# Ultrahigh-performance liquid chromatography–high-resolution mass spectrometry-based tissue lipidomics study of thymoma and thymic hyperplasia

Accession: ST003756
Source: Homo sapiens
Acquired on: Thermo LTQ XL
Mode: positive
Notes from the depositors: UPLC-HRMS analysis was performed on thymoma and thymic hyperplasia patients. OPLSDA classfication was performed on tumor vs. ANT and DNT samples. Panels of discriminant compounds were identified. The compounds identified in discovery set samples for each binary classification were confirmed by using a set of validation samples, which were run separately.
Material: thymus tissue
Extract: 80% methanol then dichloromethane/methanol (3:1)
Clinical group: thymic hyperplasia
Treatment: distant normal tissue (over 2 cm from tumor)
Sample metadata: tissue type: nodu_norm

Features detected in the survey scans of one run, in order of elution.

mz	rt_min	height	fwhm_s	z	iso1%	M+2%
736.542	15.12	3.2e3	9	-	-	-
850.710	15.12	2.7e3	8	-	-	-
724.644	15.13	1.2e4	13	-	-	-
423.306	15.13	7.0e3	17	-	-	-
808.701	15.13	6.6e3	20	-	-	-
858.718	15.13	6.2e3	9	1	62	-
681.685	15.13	4.4e3	6	-	-	-
907.678	15.13	4.3e3	27	-	-	-
768.670	15.13	4.3e3	26	-	-	-
597.600	15.13	3.9e3	25	-	-	-
796.702	15.13	3.2e3	40	-	-	-
864.745	15.13	3.1e3	6	-	-	-
241.555	15.13	2.9e3	16	-	-	-
829.714	15.15	2.7e4	11	1	38	-
912.764	15.15	2.4e4	41	1	69	-
860.732	15.15	1.7e4	32	1	81	-
696.612	15.15	1.4e4	10	1	39	-
812.672	15.15	5.7e3	19	-	-	-
722.628	15.15	5.6e3	15	-	-	-
429.433	15.15	5.5e3	51	-	-	-
237.112	15.15	3.7e3	35	-	-	-
152.071	15.15	3.5e3	10	-	-	-
908.790	15.17	1.4e4	15	1	45	-
934.806	15.17	1.3e4	23	1	57	-
935.710	15.17	6.4e3	7	-	-	-
917.719	15.17	6.1e3	30	-	-	-
891.702	15.17	5.9e3	21	-	-	-
662.644	15.17	5.6e3	21	1	54	-
822.717	15.17	4.7e3	27	-	-	-
180.081	15.17	3.6e3	16	-	-	-
272.222	15.17	3.5e3	37	-	-	-
259.966	15.17	3.4e3	19	-	-	-
922.771	15.17	3.0e3	13	-	-	-
274.019	15.17	2.9e3	7	-	-	-
286.238	15.17	2.9e3	21	-	-	-
878.815	15.18	1.1e4	12	1	62	24
119.089	15.18	4.4e3	16	-	-	-
937.825	15.18	4.2e3	11	-	-	-
865.695	15.18	3.6e3	7	-	-	-
566.570	15.18	3.2e3	13	-	-	-
488.394	15.18	2.9e3	16	-	-	-
928.757	15.18	2.8e3	8	-	-	-
429.373	15.20	5.6e3	37	-	-	-
880.716	15.20	5.4e3	10	-	-	-
648.561	15.20	4.9e3	10	-	-	-
802.692	15.20	4.8e3	7	-	-	-
339.336	15.20	4.6e3	19	-	-	-
671.637	15.20	3.8e3	6	-	-	-
933.696	15.20	2.9e3	18	-	-	-
211.092	15.20	2.9e3	12	-	-	-
642.602	15.22	2.0e4	43	1	46	-
116.081	15.22	4.4e3	64	-	-	-
962.838	15.22	3.9e3	23	-	-	-
904.830	15.22	3.4e3	12	-	-	-
774.659	15.22	3.1e3	9	-	-	-
315.500	15.22	2.8e3	17	-	-	-
838.690	15.23	5.8e3	9	-	-	-
670.633	15.23	5.4e3	17	-	-	-
795.687	15.23	4.1e3	16	-	-	-
918.721	15.23	3.9e3	12	-	-	-
895.724	15.23	3.9e3	4	-	-	-
820.702	15.23	3.6e3	43	-	-	-
880.758	15.23	3.0e3	10	-	-	-
848.732	15.23	2.7e3	17	-	-	-
941.798	15.25	1.2e4	25	-	-	-
244.191	15.25	7.4e3	60	-	-	-
338.332	15.25	4.5e3	8	-	-	-
100.075	15.25	3.7e3	14	-	-	-
698.254	15.25	3.5e3	7	-	-	-
902.780	15.25	3.4e3	15	-	-	-
134.987	15.27	9.1e3	38	-	-	-
856.717	15.27	5.3e3	22	-	-	-
679.707	15.27	5.2e3	6	-	-	-
948.786	15.27	3.8e3	26	-	-	-
826.711	15.27	3.5e3	6	-	-	-
959.808	15.27	3.2e3	16	-	-	-
146.118	15.27	3.1e3	14	-	-	-
401.409	15.27	2.7e3	30	-	-	-
104.070	15.28	8.6e3	89	-	-	-
712.657	15.28	5.2e3	5	-	-	-
839.693	15.28	3.2e3	18	-	-	-
430.396	15.28	3.0e3	16	-	-	-
597.601	15.28	2.7e3	8	-	-	-
936.822	15.30	6.9e3	13	-	-	-
647.558	15.30	6.5e3	21	-	-	-
151.035	15.30	5.0e3	29	-	-	-
878.743	15.30	4.4e3	14	-	-	-
668.618	15.30	2.7e3	7	-	-	-
850.749	15.30	2.7e3	7	-	-	-
846.291	15.32	1.5e4	18	1	60	44
930.773	15.32	7.0e3	31	-	-	-
812.652	15.32	4.3e3	16	-	-	-
846.693	15.32	4.2e3	11	-	-	-
879.745	15.32	4.1e3	22	-	-	-
918.752	15.33	2.0e4	8	1	55	26
838.748	15.33	1.2e4	20	1	56	-
429.395	15.33	1.2e4	12	-	-	-
384.324	15.33	9.9e3	20	-	-	-
741.599	15.33	9.7e3	10	1	54	-
757.572	15.33	9.0e3	7	-	-	-
384.373	15.33	8.4e3	22	-	-	-
872.709	15.33	6.2e3	14	-	-	-
810.718	15.33	5.6e3	18	-	-	-
853.727	15.33	3.4e3	10	-	-	-
966.811	15.33	2.8e3	12	-	-	-
836.733	15.35	1.5e4	37	1	60	-
895.678	15.35	6.3e3	8	-	-	-
958.806	15.35	4.4e3	40	-	-	-
178.159	15.35	3.7e3	49	-	-	-
386.360	15.35	3.1e3	17	-	-	-
672.625	15.37	8.2e3	5	1	37	-
503.976	15.37	5.9e3	12	2	94	-
124.039	15.37	4.7e3	27	-	-	-
676.659	15.37	4.4e3	14	-	-	-
912.655	15.37	3.9e3	10	-	-	-
151.096	15.37	3.7e3	35	-	-	-
339.329	15.37	3.6e3	7	-	-	-
714.651	15.37	3.4e3	13	-	-	-
690.783	15.37	2.9e3	4	-	-	-
862.749	15.38	4.6e4	33	1	43	-
384.336	15.38	2.3e4	26	-	-	-
715.584	15.38	1.9e4	14	1	50	-
695.701	15.38	9.3e3	7	-	-	-
121.120	15.38	9.2e3	26	-	-	-
632.632	15.38	7.5e3	6	1	48	-
867.703	15.38	7.4e3	21	1	58	-
980.277	15.38	7.2e3	15	-	-	-
966.209	15.38	4.3e3	18	-	-	-
380.316	15.38	4.0e3	44	-	-	-
767.614	15.38	3.9e3	19	-	-	-
256.176	15.38	3.8e3	70	-	-	-
1098.924	15.38	3.5e3	11	-	-	-
284.332	15.38	3.1e3	26	-	-	-
843.730	15.40	3.2e4	12	1	35	12
731.557	15.40	1.3e4	13	1	60	-
981.278	15.40	9.2e3	9	1	79	52
689.569	15.40	4.8e3	13	-	-	-
758.576	15.40	4.2e3	11	-	-	-
522.596	15.40	4.0e3	9	-	-	-
883.678	15.40	4.0e3	38	1	65	-
930.792	15.40	4.0e3	13	-	-	-
783.589	15.40	3.9e3	15	-	-	-
792.696	15.40	3.6e3	13	-	-	-
125.071	15.40	3.3e3	30	-	-	-
131.118	15.40	3.0e3	40	-	-	-
790.691	15.41	2.5e4	14	-	-	-
920.737	15.41	6.2e3	33	-	-	-
781.674	15.41	4.6e3	19	-	-	-
793.630	15.41	3.6e3	17	-	-	-
818.709	15.41	3.1e3	5	-	-	-
840.765	15.41	2.7e3	15	-	-	-
894.722	15.43	8.9e3	32	-	-	-
885.694	15.43	4.9e3	14	1	47	-
384.376	15.43	4.4e3	5	-	-	-
813.685	15.43	3.8e3	12	-	-	-
699.594	15.43	3.0e3	28	-	-	-
1146.344	15.43	3.0e3	6	-	-	-
889.768	15.45	4.7e4	37	-	-	-
429.396	15.45	1.2e4	7	-	-	-
117.146	15.45	3.2e3	6	-	-	-
961.825	15.45	2.7e3	13	-	-	-
784.593	15.45	2.7e3	9	-	-	-
384.338	15.46	1.8e4	5	-	-	-
429.391	15.46	1.2e4	9	-	-	-
429.386	15.46	7.5e3	21	-	-	-
385.365	15.46	4.8e3	9	-	-	-
305.304	15.46	3.8e3	30	-	-	-
110.060	15.46	3.6e3	47	-	-	-
101.868	15.46	3.0e3	12	-	-	-
880.757	15.46	2.9e3	12	-	-	-
811.643	15.46	2.7e3	7	-	-	-
842.722	15.48	1.5e4	12	-	-	-
834.717	15.48	1.2e4	9	1	62	-
429.376	15.48	6.0e3	37	-	-	-
413.266	15.48	5.4e3	43	-	-	-
830.662	15.48	4.8e3	12	1	68	-
935.709	15.48	4.0e3	14	1	94	-
809.605	15.48	3.6e3	13	1	76	-
698.628	15.48	3.2e3	15	-	-	-
144.065	15.48	3.2e3	12	-	-	-
921.752	15.50	1.1e4	13	-	-	-
429.368	15.50	7.2e3	48	-	-	-
619.526	15.50	4.7e3	41	-	-	-
864.709	15.50	4.0e3	15	-	-	-
858.716	15.50	3.4e3	6	-	-	-
968.827	15.50	3.0e3	21	-	-	-
116.070	15.51	4.3e4	147	-	-	-
814.691	15.51	2.9e4	14	-	-	-
806.686	15.51	2.3e4	8	1	39	-
832.702	15.51	1.3e4	8	-	-	-
191.086	15.51	6.4e3	12	-	-	-
932.807	15.51	5.1e3	6	-	-	-
384.384	15.51	4.7e3	20	-	-	-
171.067	15.51	4.4e3	48	-	-	-
334.112	15.51	4.4e3	37	-	-	-
100.075	15.51	3.9e3	15	-	-	-
725.647	15.51	3.8e3	19	-	-	-
668.617	15.51	3.2e3	8	-	-	-
111.055	15.51	3.0e3	17	-	-	-
426.320	15.51	2.9e3	8	-	-	-
895.735	15.53	2.2e4	18	-	-	-
919.735	15.53	8.8e3	17	-	-	-
931.777	15.53	5.8e3	36	-	-	-
273.494	15.53	4.8e3	35	-	-	-
910.805	15.53	4.6e3	4	-	-	-
384.314	15.53	4.2e3	38	-	-	-
710.518	15.53	2.9e3	13	-	-	-
906.847	15.55	1.7e4	11	1	56	28
893.719	15.55	1.3e4	31	-	-	-
869.719	15.55	9.4e3	18	-	-	-
894.799	15.55	8.6e3	18	-	-	-
909.693	15.55	7.5e3	24	1	60	-
776.675	15.55	5.7e3	19	-	-	-
904.791	15.55	5.3e3	8	-	-	-
944.768	15.55	4.1e3	8	-	-	-
117.102	15.55	3.4e3	44	-	-	-
779.695	15.55	3.0e3	12	-	-	-
625.630	15.55	2.8e3	13	-	-	-
1046.794	15.55	2.7e3	11	-	-	-
198.189	15.55	2.7e3	18	-	-	-
942.811	15.56	2.9e4	24	1	69	-
230.175	15.56	1.3e4	104	-	-	-
750.659	15.56	1.0e4	16	1	43	-
384.367	15.56	1.0e4	4	-	-	-
385.343	15.56	6.0e3	13	-	-	-
922.752	15.56	4.7e3	15	-	-	-
139.123	15.56	4.2e3	42	-	-	-
861.635	15.56	3.5e3	12	-	-	-
849.290	15.56	3.3e3	17	-	-	-
840.708	15.58	4.5e4	11	1	52	-
932.825	15.58	4.1e3	34	-	-	-
430.422	15.58	3.7e3	21	-	-	-
383.336	15.58	3.1e3	7	-	-	-
338.334	15.60	8.4e3	30	-	-	-
871.679	15.60	7.6e3	10	1	60	-
887.651	15.60	5.7e3	10	-	-	-
166.086	15.60	4.6e3	39	-	-	-
318.943	15.60	4.3e3	58	-	-	-
537.535	15.60	3.5e3	34	-	-	-
862.638	15.60	3.4e3	5	-	-	-
401.409	15.60	2.8e3	8	-	-	-
904.794	15.61	4.0e3	29	-	-	-
241.553	15.61	2.7e3	11	-	-	-
845.662	15.63	4.4e3	12	1	70	-
664.659	15.63	4.2e3	14	1	64	-
966.212	15.63	4.1e3	9	-	-	-
384.381	15.63	3.8e3	8	-	-	-
970.843	15.63	3.7e3	25	-	-	-
386.360	15.63	3.3e3	7	-	-	-
158.118	15.63	3.0e3	27	-	-	-
224.956	15.64	4.6e3	77	-	-	-
888.654	15.64	4.3e3	10	-	-	-
193.974	15.64	3.2e3	22	-	-	-
881.758	15.64	3.0e3	8	-	-	-
913.667	15.66	2.2e4	7	1	50	25
897.693	15.66	1.7e4	9	1	73	22
920.309	15.66	1.7e4	14	1	76	-
942.754	15.66	4.9e3	9	-	-	-
133.105	15.66	3.8e3	39	-	-	-
817.720	15.66	3.3e3	5	-	-	-
802.690	15.66	2.9e3	13	-	-	-
923.309	15.68	6.8e3	17	-	-	-
1055.296	15.68	6.7e3	10	-	-	-
822.717	15.68	3.8e3	19	-	-	-
824.736	15.68	3.1e3	5	-	-	-
272.222	15.68	2.9e3	7	-	-	-
151.061	15.68	2.8e3	22	-	-	-
913.725	15.69	7.2e3	19	-	-	-
871.734	15.69	6.8e3	13	1	60	-
840.764	15.69	4.7e3	17	1	79	-
876.765	15.69	4.2e3	36	-	-	-
850.750	15.69	3.9e3	39	-	-	-
389.397	15.69	3.0e3	11	-	-	-
962.838	15.69	2.7e3	22	-	-	-
866.780	15.71	3.0e4	17	1	53	19
759.588	15.71	7.7e3	10	1	50	-
138.091	15.71	5.2e3	68	-	-	-
100.075	15.71	4.8e3	4	-	-	-
180.081	15.71	3.7e3	51	-	-	-
782.686	15.71	3.5e3	13	-	-	-
712.644	15.73	3.9e4	14	1	35	-
897.751	15.73	1.6e4	12	1	67	23
947.845	15.73	1.5e4	36	-	-	-
429.419	15.73	1.2e4	18	-	-	-
743.614	15.73	1.1e4	8	-	-	-
385.339	15.73	7.8e3	15	-	-	-
1054.297	15.73	7.3e3	14	-	-	-
870.724	15.73	6.7e3	33	-	-	-
1056.295	15.73	5.1e3	11	1	72	52
717.598	15.73	2.8e3	5	-	-	-
198.271	15.74	1.2e4	17	-	-	-
769.630	15.74	1.2e4	9	-	-	-
896.737	15.74	1.2e4	35	-	-	-
922.309	15.74	9.4e3	16	-	-	-
923.765	15.74	8.5e3	12	1	66	25
785.604	15.74	8.2e3	9	1	53	-
895.768	15.74	4.8e3	8	-	-	-
296.186	15.74	2.7e3	14	-	-	-
944.827	15.76	3.5e4	32	1	58	-
911.709	15.76	1.1e4	33	1	64	-
385.361	15.76	7.1e3	27	-	-	-
811.620	15.76	5.6e3	14	-	-	-
922.753	15.76	5.5e3	16	-	-	-
339.334	15.76	4.9e3	9	-	-	-
914.728	15.76	3.8e3	18	-	-	-
429.383	15.76	3.0e3	10	-	-	-
425.373	15.76	2.8e3	9	-	-	-
922.829	15.78	6.8e3	27	-	-	-
937.723	15.78	6.3e3	16	-	-	-
744.617	15.78	5.5e3	10	-	-	-
428.390	15.78	4.7e3	33	-	-	-
939.740	15.78	3.8e3	16	1	81	-
241.548	15.78	2.9e3	8	-	-	-
407.332	15.79	3.1e4	150	-	-	-
324.217	15.79	1.3e4	22	-	-	-
812.623	15.79	6.6e3	12	-	-	-
800.557	15.79	4.8e3	5	-	-	-
307.055	15.79	4.2e3	115	-	-	-
174.055	15.79	3.8e3	19	-	-	-
714.651	15.79	3.5e3	17	-	-	-
384.300	15.79	3.4e3	8	-	-	-
344.228	15.79	3.1e3	28	-	-	-
618.358	15.79	3.1e3	6	-	-	-
905.797	15.79	2.9e3	26	-	-	-
198.190	15.79	2.8e3	15	-	-	-
946.842	15.81	2.3e4	39	-	-	-
795.646	15.81	9.4e3	12	1	52	-
921.750	15.81	9.1e3	8	-	-	-
770.633	15.81	4.9e3	12	-	-	-
718.814	15.81	4.3e3	6	-	-	-
854.725	15.81	3.5e3	15	1	72	-
129.102	15.81	3.0e3	6	-	-	-
875.727	15.81	2.9e3	11	-	-	-
678.675	15.81	2.9e3	19	-	-	-
896.830	15.81	2.7e3	12	-	-	-
821.661	15.83	1.2e4	11	1	58	-
837.635	15.83	1.1e4	9	1	47	-
284.295	15.83	4.3e3	108	-	-	-
945.784	15.83	3.2e3	7	-	-	-
754.693	15.83	2.8e3	7	-	-	-
872.773	15.84	6.2e3	7	-	-	-
429.377	15.84	4.9e3	13	-	-	-
194.060	15.84	4.6e3	40	-	-	-
800.576	15.84	4.3e3	5	-	-	-
727.665	15.84	3.5e3	9	-	-	-
918.753	15.86	3.0e4	16	1	67	-
808.701	15.86	9.1e3	14	1	48	-
286.927	15.86	3.0e3	38	-	-	-
847.678	15.87	1.8e4	12	1	56	19
863.651	15.87	1.7e4	7	1	44	22
172.064	15.87	5.7e3	34	-	-	-
896.815	15.87	5.1e3	15	-	-	-
938.728	15.87	3.9e3	36	-	-	-
923.708	15.87	3.0e3	7	-	-	-
934.879	15.89	7.8e3	8	1	62	-
972.857	15.89	3.9e3	22	-	-	-
820.741	15.89	3.7e3	10	-	-	-
146.117	15.89	2.8e3	17	-	-	-
180.102	15.91	5.3e3	11	-	-	-
102.131	15.91	5.3e3	11	-	-	-
100.075	15.91	4.4e3	9	-	-	-
842.697	15.91	4.3e3	6	-	-	-
161.071	15.91	3.8e3	10	-	-	-
430.395	15.91	3.2e3	12	-	-	-
752.675	15.92	2.2e4	13	1	49	-
908.747	15.92	2.1e4	14	1	54	-
139.123	15.92	4.9e3	24	-	-	-
906.810	15.92	3.3e3	22	-	-	-
286.238	15.92	3.0e3	12	-	-	-
124.039	15.92	3.0e3	25	-	-	-
768.687	15.94	7.0e3	20	-	-	-
295.004	15.94	5.2e3	36	-	-	-
726.659	15.94	4.5e3	22	-	-	-
178.159	15.94	3.6e3	23	-	-	-
895.833	15.94	3.4e3	4	-	-	-
305.304	15.94	3.2e3	9	-	-	-
939.682	15.94	3.2e3	13	-	-	-
102.534	15.96	2.5e4	8	-	-	-
384.337	15.96	2.3e4	41	-	-	-
944.768	15.96	1.6e4	8	1	55	-
121.120	15.96	9.9e3	13	-	-	-
102.645	15.96	8.8e3	6	-	-	-
393.290	15.96	4.8e3	62	-	-	-
237.112	15.96	4.4e3	30	-	-	-
279.094	15.96	2.9e3	11	-	-	-
873.693	15.97	3.9e4	12	1	56	12
889.667	15.97	3.3e4	14	1	49	-
994.329	15.97	1.8e4	11	1	93	73
1129.314	15.97	9.2e3	11	1	69	49
871.740	15.97	8.5e3	11	-	-	-
141.113	15.97	7.8e3	21	-	-	-
938.783	15.97	5.7e3	7	-	-	-
256.264	15.97	5.3e3	15	-	-	-
471.451	15.97	4.2e3	77	-	-	-
923.758	15.97	3.7e3	13	-	-	-
664.456	15.97	3.5e3	19	-	-	-
887.752	15.97	3.4e3	10	-	-	-
223.692	15.97	2.9e3	7	-	-	-
885.673	15.97	2.8e3	7	-	-	-
802.764	15.99	7.5e3	7	1	56	-
